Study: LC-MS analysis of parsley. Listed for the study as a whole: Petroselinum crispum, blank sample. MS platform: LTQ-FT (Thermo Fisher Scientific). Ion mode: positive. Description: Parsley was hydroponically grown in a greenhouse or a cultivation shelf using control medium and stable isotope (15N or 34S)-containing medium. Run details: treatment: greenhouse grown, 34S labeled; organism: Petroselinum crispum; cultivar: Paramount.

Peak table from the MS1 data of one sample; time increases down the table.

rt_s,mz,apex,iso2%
2831,632.257,3.1e4,-
2831,736.669,2.9e4,-
2831,1381.207,2.4e4,-
2831,669.168,2.3e4,-
2833,541.245,9.9e4,10
2833,434.203,6.4e4,-
2833,498.255,5.1e4,-
2833,650.006,4.3e4,-
2833,339.093,4.0e4,-
2833,690.630,3.2e4,-
2833,449.108,2.7e4,-
2833,465.140,2.5e4,-
2835,548.347,9.2e4,-
2835,480.451,3.3e4,-
2835,525.271,2.6e4,-
2836,535.109,1.1e5,-
2836,415.171,3.5e4,-
2836,635.272,3.1e4,-
2838,581.586,4.9e4,-
2838,526.199,4.3e4,-
2838,613.896,3.8e4,-
2838,783.200,2.3e4,-
2840,1245.318,5.5e4,35
2840,492.245,4.0e4,-
2842,1051.260,5.3e4,-
2844,784.438,8.7e4,-
2844,477.140,3.0e4,-
2846,476.250,4.9e4,-
2846,1215.308,3.8e4,23
2846,566.318,2.4e4,-
2846,701.361,2.3e4,-
2849,480.436,2.4e4,-
2851,663.268,4.1e4,-
2851,436.218,3.4e4,-
2855,479.119,7.0e4,-
2855,593.281,5.2e4,-
2855,592.224,3.4e4,-
2855,793.257,2.3e4,-
2857,697.162,8.1e4,-
2857,460.218,2.8e4,-
2859,451.087,7.3e4,-
2859,525.364,5.6e4,-
2859,468.114,2.8e4,-
2859,550.323,2.4e4,-
2861,997.321,4.2e4,21
2861,823.267,3.8e4,-
2861,459.150,3.4e4,-
2863,342.231,4.4e4,-
2863,375.155,3.5e4,-
2863,649.402,3.1e4,-
2863,526.194,2.6e4,-
2870,865.221,1.1e5,9
2870,1083.265,5.1e4,-
2870,526.207,3.6e4,-
2870,690.640,2.8e4,-
2870,399.165,2.7e4,-
2871,737.231,1.0e5,11
2871,828.464,2.6e4,-
2871,183.086,2.3e4,-
2873,434.203,1.1e5,-
2873,592.373,7.1e4,-
2873,569.297,2.8e4,-
2875,636.382,5.3e4,-
2875,581.620,3.6e4,-
2875,677.283,3.0e4,38
2875,650.045,3.0e4,-
2875,567.342,2.8e4,-
2875,480.472,2.4e4,-
2875,339.092,2.3e4,-
2877,464.250,7.1e4,-
2877,542.224,5.8e4,-
2877,507.187,5.3e4,-
2879,486.255,1.1e5,-
2879,681.168,1.0e5,-
2879,723.142,5.8e4,-
2879,436.218,3.7e4,-
2879,613.927,3.0e4,-
2879,578.209,3.0e4,-
2879,492.245,2.9e4,-
2879,526.231,2.5e4,-
2881,339.093,3.7e4,-
2881,526.224,3.2e4,-
2881,670.200,2.5e4,-
2881,480.464,2.5e4,-
2881,564.314,2.4e4,-
2881,1119.380,2.4e4,-
2881,1123.318,2.3e4,-
2883,521.130,8.7e4,-
2883,650.027,3.5e4,-
2883,850.018,2.4e4,-
2883,655.178,2.3e4,-
2885,480.457,4.5e4,-
2885,552.520,4.2e4,-
2885,462.234,3.8e4,-
2887,183.086,2.4e4,-
2889,581.574,5.3e4,-
2891,442.006,3.8e4,-
2891,409.265,3.1e4,-
2891,381.033,3.1e4,-
2891,356.457,2.8e4,-
